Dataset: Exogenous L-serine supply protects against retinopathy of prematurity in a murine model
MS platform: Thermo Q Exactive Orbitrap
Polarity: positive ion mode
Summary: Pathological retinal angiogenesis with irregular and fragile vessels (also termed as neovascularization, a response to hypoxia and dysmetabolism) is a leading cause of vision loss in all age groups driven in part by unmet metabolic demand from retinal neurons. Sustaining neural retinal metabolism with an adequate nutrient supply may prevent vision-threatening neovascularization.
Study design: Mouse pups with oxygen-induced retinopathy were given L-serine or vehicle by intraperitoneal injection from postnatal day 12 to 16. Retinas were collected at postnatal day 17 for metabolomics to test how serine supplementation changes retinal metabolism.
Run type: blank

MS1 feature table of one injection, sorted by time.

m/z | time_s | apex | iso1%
106.103 | 699 | 9.8e3 | -
428.036 | 699 | 8.3e3 | -
200.183 | 699 | 6.9e3 | -
99.092 | 701 | 3.3e4 | -
299.257 | 701 | 6.7e3 | -
216.035 | 702 | 8.7e3 | -
277.982 | 702 | 6.9e3 | -
151.011 | 702 | 6.8e3 | -
345.097 | 702 | 6.7e3 | -
187.144 | 702 | 5.9e3 | -
132.065 | 703 | 2.0e4 | -
218.936 | 703 | 1.7e4 | -
105.954 | 705 | 4.8e4 | -
153.091 | 705 | 6.7e3 | -
285.007 | 705 | 6.6e3 | -
127.123 | 705 | 6.4e3 | -
200.073 | 706 | 8.7e3 | -
139.026 | 706 | 6.3e3 | -
179.063 | 706 | 6.2e3 | -
183.098 | 708 | 3.6e4 | -
285.147 | 708 | 7.3e3 | -
200.058 | 708 | 7.2e3 | -
382.876 | 708 | 7.2e3 | -
143.154 | 708 | 5.9e3 | -
82.066 | 708 | 5.8e3 | -
171.112 | 709 | 9.0e3 | -
88.435 | 709 | 5.7e3 | -
146.949 | 711 | 1.3e4 | -
174.087 | 712 | 5.1e4 | -
134.117 | 712 | 9.5e3 | -
288.275 | 712 | 9.0e3 | -
145.097 | 712 | 6.3e3 | -
276.107 | 712 | 6.0e3 | -
152.070 | 712 | 5.8e3 | -
138.058 | 713 | 4.5e4 | -
146.165 | 713 | 1.3e4 | -
162.929 | 713 | 1.2e4 | -
332.952 | 713 | 6.3e3 | -
138.091 | 713 | 5.9e3 | -
96.958 | 715 | 1.4e4 | -
118.123 | 715 | 1.3e4 | -
241.031 | 715 | 9.3e3 | -
294.972 | 715 | 8.0e3 | -
212.896 | 715 | 5.8e3 | -
316.284 | 716 | 6.2e3 | -
208.127 | 716 | 5.9e3 | -
126.128 | 716 | 5.9e3 | -
161.096 | 717 | 7.5e3 | -
84.425 | 717 | 7.2e3 | -
219.133 | 719 | 6.8e3 | -
356.290 | 719 | 6.5e3 | -
205.081 | 719 | 6.4e3 | -
247.108 | 720 | 4.5e4 | -
240.997 | 720 | 1.8e4 | -
275.927 | 720 | 9.8e3 | -
276.118 | 720 | 8.8e3 | -
122.106 | 720 | 8.3e3 | -
177.087 | 720 | 8.1e3 | -
150.102 | 720 | 8.0e3 | -
152.091 | 720 | 6.6e3 | -
94.062 | 722 | 3.8e4 | -
263.082 | 722 | 2.7e4 | -
144.951 | 722 | 2.6e4 | -
160.180 | 722 | 2.0e4 | -
314.268 | 722 | 6.8e3 | -
168.076 | 723 | 3.8e4 | -
115.087 | 723 | 8.0e3 | -
145.013 | 724 | 3.0e4 | -
146.949 | 724 | 9.9e3 | -
278.994 | 724 | 7.6e3 | -
221.897 | 724 | 6.6e3 | -
224.048 | 724 | 5.6e3 | -
172.169 | 726 | 9.3e3 | -
253.945 | 726 | 8.6e3 | -
124.112 | 726 | 7.4e3 | -
194.102 | 726 | 7.0e3 | -
153.091 | 726 | 6.0e3 | -
174.112 | 726 | 5.9e3 | -
274.893 | 726 | 5.7e3 | -
100.112 | 727 | 5.1e4 | -
89.108 | 727 | 3.1e4 | -
105.103 | 727 | 9.0e3 | -
226.091 | 727 | 7.4e3 | -
259.950 | 727 | 6.6e3 | -
160.901 | 727 | 6.4e3 | -
107.086 | 727 | 5.8e3 | -
221.734 | 727 | 5.8e3 | -
180.044 | 727 | 5.7e3 | -
169.058 | 728 | 2.2e4 | -
83.086 | 730 | 6.2e3 | -
381.079 | 731 | 3.1e4 | -
175.119 | 731 | 2.6e4 | -
155.042 | 731 | 1.7e4 | -
202.191 | 731 | 1.2e4 | -
140.986 | 731 | 1.1e4 | -
143.048 | 731 | 5.8e3 | -
360.149 | 733 | 1.5e4 | -
180.904 | 733 | 7.3e3 | -
106.053 | 733 | 6.9e3 | -
316.284 | 733 | 6.9e3 | -
75.056 | 733 | 6.7e3 | -
133.061 | 734 | 2.3e4 | -
164.930 | 734 | 1.7e4 | -
298.902 | 734 | 1.7e4 | -
164.128 | 734 | 5.9e3 | -
236.899 | 735 | 1.3e4 | -
96.012 | 735 | 7.5e3 | -
87.056 | 735 | 7.3e3 | -
147.113 | 735 | 6.3e3 | -
185.117 | 735 | 5.6e3 | -
144.950 | 737 | 3.2e4 | -
161.092 | 737 | 2.9e4 | -
142.938 | 737 | 9.0e3 | -
354.897 | 737 | 7.8e3 | -
173.080 | 737 | 6.7e3 | -
279.231 | 737 | 5.9e3 | -
217.154 | 738 | 1.8e4 | -
217.950 | 738 | 9.6e3 | -
190.126 | 738 | 9.6e3 | -
242.907 | 738 | 7.7e3 | -
164.920 | 738 | 7.1e3 | -
212.896 | 738 | 5.9e3 | -
177.957 | 739 | 8.9e3 | -
163.075 | 739 | 7.8e3 | -
132.095 | 739 | 7.2e3 | -
304.124 | 741 | 2.0e4 | -
129.066 | 741 | 1.6e4 | -
372.150 | 741 | 1.5e4 | -
322.873 | 741 | 8.2e3 | -
340.884 | 741 | 8.1e3 | -
300.891 | 742 | 3.5e4 | -
203.006 | 742 | 1.9e4 | -
360.858 | 742 | 1.2e4 | -
134.045 | 742 | 8.7e3 | -
182.081 | 742 | 5.9e3 | -
210.097 | 744 | 4.4e4 | -
118.050 | 744 | 9.1e3 | -
156.102 | 744 | 8.2e3 | -
308.090 | 744 | 6.7e3 | -
100.051 | 744 | 5.8e3 | -
240.990 | 745 | 5.0e4 | -
105.954 | 745 | 4.6e4 | -
318.967 | 745 | 2.7e4 | -
324.927 | 745 | 1.2e4 | -
158.922 | 745 | 1.2e4 | -
219.899 | 745 | 8.4e3 | -
391.283 | 745 | 7.5e3 | -
416.372 | 745 | 6.2e3 | -
368.173 | 745 | 6.2e3 | -
187.144 | 745 | 5.8e3 | -
278.917 | 745 | 5.6e3 | -
218.984 | 747 | 3.4e4 | -
93.045 | 747 | 1.8e4 | -
108.056 | 747 | 6.5e3 | -
138.066 | 747 | 5.9e3 | -
418.907 | 748 | 1.1e4 | -
316.865 | 748 | 1.1e4 | -
286.150 | 748 | 8.8e3 | -
195.968 | 748 | 8.5e3 | -
309.016 | 748 | 7.4e3 | -
316.960 | 748 | 5.9e3 | -
156.041 | 749 | 8.6e3 | -
320.956 | 749 | 8.1e3 | -
292.894 | 749 | 7.6e3 | -
286.113 | 749 | 7.5e3 | -
380.857 | 751 | 2.0e4 | -
164.091 | 751 | 1.0e4 | -
420.896 | 751 | 9.6e3 | -
456.827 | 751 | 9.2e3 | -
165.049 | 751 | 8.9e3 | -
347.144 | 751 | 8.0e3 | -
201.997 | 751 | 7.8e3 | -
244.092 | 751 | 7.1e3 | -
364.966 | 751 | 7.1e3 | -
415.867 | 751 | 7.0e3 | -
422.813 | 751 | 6.6e3 | -
113.035 | 751 | 6.4e3 | -
158.081 | 751 | 6.1e3 | -
300.983 | 751 | 6.1e3 | -
520.790 | 751 | 5.7e3 | -
333.920 | 751 | 5.6e3 | -
127.098 | 752 | 4.2e4 | -
340.930 | 752 | 4.2e4 | -
136.103 | 752 | 4.1e4 | -
164.084 | 752 | 2.9e4 | -
356.886 | 752 | 2.6e4 | -
89.068 | 752 | 2.0e4 | -
440.824 | 752 | 1.2e4 | -
157.074 | 752 | 8.5e3 | -
167.025 | 752 | 7.5e3 | -
434.864 | 752 | 7.0e3 | -
396.831 | 752 | 6.1e3 | -
357.933 | 752 | 5.6e3 | -
222.979 | 754 | 3.4e4 | -
165.126 | 754 | 8.4e3 | -
199.942 | 754 | 6.5e3 | -
294.883 | 754 | 6.1e3 | -
99.081 | 754 | 6.1e3 | -
186.058 | 755 | 1.7e4 | -
293.097 | 755 | 8.3e3 | -
